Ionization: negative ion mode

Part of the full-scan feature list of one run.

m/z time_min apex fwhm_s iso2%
516.899 0.71 4.4e2 3 52
502.921 0.71 4.3e2 3 -
388.941 0.71 2.0e2 4 -
860.838 0.71 9.2e1 3 -
760.839 0.71 9.1e1 3 -
748.848 0.71 7.5e1 3 -
500.923 0.72 6.3e2 3 -
288.939 0.72 5.1e2 4 20
402.920 0.72 3.9e2 4 35
501.922 0.72 3.8e2 3 -
274.962 0.72 3.7e2 5 -
114.989 0.72 3.6e2 6 -
386.943 0.72 3.3e2 4 -
174.959 0.72 2.8e2 5 -
503.918 0.72 2.4e2 3 -
616.904 0.72 2.2e2 3 40
614.902 0.72 2.1e2 3 -
615.904 0.72 1.8e2 3 -
387.944 0.72 1.7e2 4 -
744.860 0.72 1.4e2 3 -
504.915 0.72 1.4e2 3 -
631.881 0.72 1.4e2 3 -
730.878 0.72 1.3e2 2 -
418.899 0.72 1.2e2 4 -
130.978 0.72 1.1e2 4 -
762.833 0.72 9.1e1 2 -
426.923 0.72 8.6e1 2 -
116.990 0.72 8.3e1 5 -
648.854 0.72 8.0e1 3 -
876.819 0.72 7.6e1 3 -
634.871 0.72 7.5e1 4 -
844.861 0.72 7.1e1 3 -
532.876 0.73 1.5e2 3 -
746.863 0.73 1.2e2 3 -
646.855 0.73 1.2e2 3 -
633.874 0.73 9.4e1 3 -
732.873 0.73 8.0e1 3 -
115.992 0.73 7.8e1 5 -
158.979 0.76 8.8e2 7 20
326.904 0.76 8.3e2 2 -
410.865 0.76 6.3e2 2 -
242.943 0.77 9.0e2 2 -
145.934 0.77 8.1e1 3 -
296.884 0.78 1.6e3 2 -
380.846 0.78 1.3e3 2 -
548.768 0.78 1.1e3 3 -
464.807 0.78 1.0e3 2 -
632.729 0.78 9.6e2 2 -
716.691 0.78 8.6e2 2 -
800.649 0.78 8.2e2 2 -
884.616 0.78 6.1e2 2 -
718.691 0.78 6.0e2 2 -
802.655 0.78 5.3e2 2 -
212.924 0.78 5.3e2 3 -
550.765 0.78 5.2e2 2 -
382.847 0.78 4.7e2 2 -
968.576 0.78 4.6e2 2 -
466.807 0.78 4.4e2 2 -
298.885 0.78 4.2e2 3 -
1052.539 0.78 4.0e2 2 -
130.962 0.78 2.5e2 4 -
215.049 0.78 1.4e2 2 -
112.987 0.78 1.3e2 2 -
806.610 0.79 1.2e3 2 -
890.570 0.79 8.1e2 2 -
128.960 0.79 2.6e3 4 -
470.765 0.79 8.0e2 3 -
812.572 0.79 7.2e2 2 -
638.688 0.79 7.1e2 2 -
554.725 0.79 6.3e2 2 -
896.532 0.79 6.1e2 2 -
814.566 0.79 6.0e2 3 -
810.608 0.79 3.4e2 2 -
894.571 0.79 2.8e2 3 -
386.804 0.80 7.5e2 2 -
986.460 0.80 3.6e2 2 -
760.615 0.81 3.9e2 3 -
131.084 0.81 1.8e2 5 -
1012.519 0.81 9.4e1 3 -
104.036 0.82 9.6e2 2 -
173.106 0.82 6.9e2 3 -
131.048 0.83 9.2e2 2 -
132.032 0.84 1.3e3 2 -
145.063 0.84 9.8e2 2 -
333.063 0.84 4.7e2 5 -
127.053 0.84 1.9e2 2 -
640.695 0.85 4.0e2 3 -
678.643 0.85 3.0e2 3 -
350.826 0.85 2.0e2 3 -
524.705 0.85 1.9e2 2 -
259.025 0.85 1.8e2 5 -
642.680 0.85 1.8e2 5 -
486.758 0.85 1.8e2 3 -
680.644 0.85 1.7e2 2 -
128.038 0.85 1.0e2 3 -
874.599 0.85 9.1e1 3 -
214.896 0.85 7.0e1 2 -
162.942 0.85 1.1e3 2 -
245.045 0.85 5.5e2 4 -
504.765 0.85 4.1e2 3 -
197.921 0.85 3.6e2 3 -
368.833 0.85 3.1e2 4 -
605.718 0.85 1.7e2 2 -
507.737 0.85 1.4e2 2 -
516.912 0.85 7.4e1 4 -
738.935 0.86 1.5e2 5 -
703.959 0.86 8.6e1 4 -
353.095 0.87 1.8e2 3 -
603.005 0.87 1.6e2 5 -
339.079 0.88 9.1e1 3 -
261.079 0.90 9.1e1 6 -
126.909 0.91 1.4e2 5 -
565.049 0.92 7.1e2 12 -
316.745 0.92 3.2e2 6 -
318.743 0.92 1.6e2 5 -
606.077 0.93 2.6e2 4 -
535.038 0.93 7.7e1 9 -
575.014 0.94 7.8e2 4 -
232.892 0.94 4.1e2 9 -
920.108 0.94 1.6e2 3 -
672.991 0.94 1.4e2 2 -
1091.024 0.94 7.4e1 3 -
341.108 0.95 1.1e3 3 -
377.089 0.95 6.3e2 2 -
575.010 0.95 6.0e2 4 -
404.106 0.95 5.5e2 2 -
1161.271 0.95 5.4e2 2 31
917.128 0.95 5.2e2 3 -
601.138 0.95 4.1e2 3 -
819.153 0.95 4.1e2 2 -
540.053 0.95 3.3e2 3 -
379.087 0.95 2.6e2 2 -
441.090 0.95 2.5e2 2 -
955.082 0.95 2.5e2 3 -
683.224 0.95 2.0e2 2 -
1259.252 0.95 2.0e2 3 -
179.059 0.95 1.7e2 2 -
194.937 0.95 1.5e2 2 -
879.185 0.95 1.4e2 3 -
1053.066 0.95 1.3e2 2 -
557.959 0.95 1.1e2 2 -
242.083 0.95 1.1e2 2 -
945.135 0.95 1.0e2 3 -
422.028 0.96 8.5e2 2 -
175.025 0.96 6.9e2 3 -
438.042 0.96 3.1e2 2 -
209.070 0.96 2.9e2 3 -
115.005 0.96 2.8e2 4 -
437.053 0.96 2.8e2 3 -
760.081 0.96 2.4e2 3 -
571.971 0.96 1.9e2 3 37
1004.230 0.96 1.8e2 3 -
913.271 0.96 1.2e2 2 -
638.030 0.96 1.0e2 4 -
390.055 0.96 9.8e1 2 -
798.028 0.96 7.1e1 3 -
318.747 0.97 7.6e1 4 -
133.016 0.98 1.7e2 9 -
612.962 0.98 7.6e1 8 -
603.003 0.99 8.9e1 8 -
606.069 0.99 7.8e1 6 -
358.994 1.21 7.7e1 5 -
175.027 1.23 2.2e2 7 -
422.029 1.30 6.0e2 2 -
424.028 1.30 1.1e2 3 -
337.081 1.34 1.9e2 4 -
493.954 1.38 8.0e1 6 -
493.961 1.42 8.4e1 9 -
704.059 1.42 7.4e1 3 -
456.957 1.43 1.1e2 8 -
457.962 1.43 9.3e1 6 -
344.037 1.44 1.4e2 22 -
359.028 1.45 8.7e2 11 -
1024.153 1.45 2.3e2 8 -
718.031 1.45 1.2e2 9 -
703.070 1.45 2.9e2 8 36
128.038 1.45 8.0e1 8 -
741.028 1.45 7.2e1 10 -
1025.141 1.46 1.3e2 8 -
306.078 1.47 8.0e2 8 9
666.082 1.47 2.3e2 6 31
667.092 1.47 1.7e2 6 -
665.114 1.47 1.5e2 6 -
254.083 1.47 1.4e2 8 -
143.049 1.47 8.5e1 9 -
288.072 1.47 8.4e1 6 -
651.120 1.47 7.7e1 5 -
272.094 1.48 2.6e2 8 -
457.971 1.48 8.5e1 5 -
210.093 1.49 7.4e1 9 -
361.031 1.50 1.3e2 7 -
540.057 1.53 3.2e2 6 7
1021.150 1.53 9.8e1 7 -
1021.137 1.55 7.7e1 3 -
361.039 1.62 1.4e2 4 -
833.031 1.62 8.3e1 4 -
436.044 1.63 9.3e2 8 -
456.951 1.64 1.3e2 16 -
755.021 1.68 9.1e2 12 30
690.022 1.68 1.1e2 9 -
